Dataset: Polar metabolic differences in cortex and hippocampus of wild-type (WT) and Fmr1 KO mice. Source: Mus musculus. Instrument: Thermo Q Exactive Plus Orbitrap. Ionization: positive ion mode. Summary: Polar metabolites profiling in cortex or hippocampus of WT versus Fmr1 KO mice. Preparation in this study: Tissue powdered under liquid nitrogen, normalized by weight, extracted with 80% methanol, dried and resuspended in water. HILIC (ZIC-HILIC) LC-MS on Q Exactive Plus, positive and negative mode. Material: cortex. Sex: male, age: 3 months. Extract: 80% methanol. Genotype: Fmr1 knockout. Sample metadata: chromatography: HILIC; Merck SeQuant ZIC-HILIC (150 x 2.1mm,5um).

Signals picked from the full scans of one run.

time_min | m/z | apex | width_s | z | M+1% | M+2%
4.50 | 99.092 | 2.0e5 | 7 | - | - | -
4.50 | 224.914 | 2.0e5 | 13 | - | - | -
4.50 | 264.268 | 2.0e5 | 9 | - | - | -
4.50 | 85.077 | 1.9e5 | 6 | - | - | -
4.50 | 144.102 | 1.9e5 | 6 | - | - | -
4.50 | 183.095 | 1.8e5 | 12 | - | - | -
4.50 | 101.108 | 1.7e5 | 10 | - | - | -
4.50 | 87.092 | 1.7e5 | 7 | - | - | -
4.50 | 73.077 | 1.7e5 | 10 | - | - | -
4.50 | 143.118 | 1.7e5 | 12 | - | - | -
4.50 | 169.134 | 1.7e5 | 12 | - | - | -
4.50 | 213.138 | 1.6e5 | 12 | - | - | -
4.50 | 133.076 | 1.2e5 | 10 | - | - | -
4.50 | 112.087 | 1.2e5 | 29 | - | - | -
4.50 | 256.263 | 1.1e5 | 33 | - | - | -
4.50 | 284.295 | 1.0e5 | 9 | - | - | -
4.50 | 72.045 | 1.0e5 | 13 | - | - | -
4.50 | 245.118 | 9.1e4 | 27 | - | - | -
4.50 | 110.060 | 8.0e4 | 62 | - | - | -
4.50 | 116.034 | 7.8e4 | 23 | - | - | -
4.50 | 151.087 | 7.6e4 | 14 | - | - | -
4.50 | 83.050 | 7.6e4 | 20 | - | - | -
4.50 | 108.081 | 7.0e4 | 12 | - | - | -
4.50 | 124.112 | 6.1e4 | 13 | - | - | -
4.50 | 298.096 | 5.8e4 | 13 | - | - | -
4.50 | 180.138 | 5.7e4 | 16 | - | - | -
4.50 | 140.082 | 5.6e4 | 13 | - | - | -
4.50 | 200.092 | 5.6e4 | 6 | - | - | -
4.52 | 114.062 | 1.4e5 | 7 | - | - | -
4.52 | 242.113 | 1.1e5 | 16 | - | - | -
4.52 | 114.055 | 1.0e5 | 36 | - | - | -
4.52 | 220.103 | 9.2e4 | 16 | - | - | -
4.52 | 311.127 | 8.4e4 | 30 | - | - | -
4.52 | 278.247 | 6.7e4 | 14 | - | - | -
4.52 | 243.160 | 4.3e4 | 9 | - | - | -
4.55 | 271.092 | 1.6e5 | 19 | - | - | -
4.55 | 355.172 | 8.0e4 | 10 | - | - | -
4.55 | 140.011 | 7.6e4 | 26 | - | - | -
4.55 | 338.341 | 6.8e4 | 13 | - | - | -
4.57 | 220.107 | 3.3e5 | 35 | - | - | -
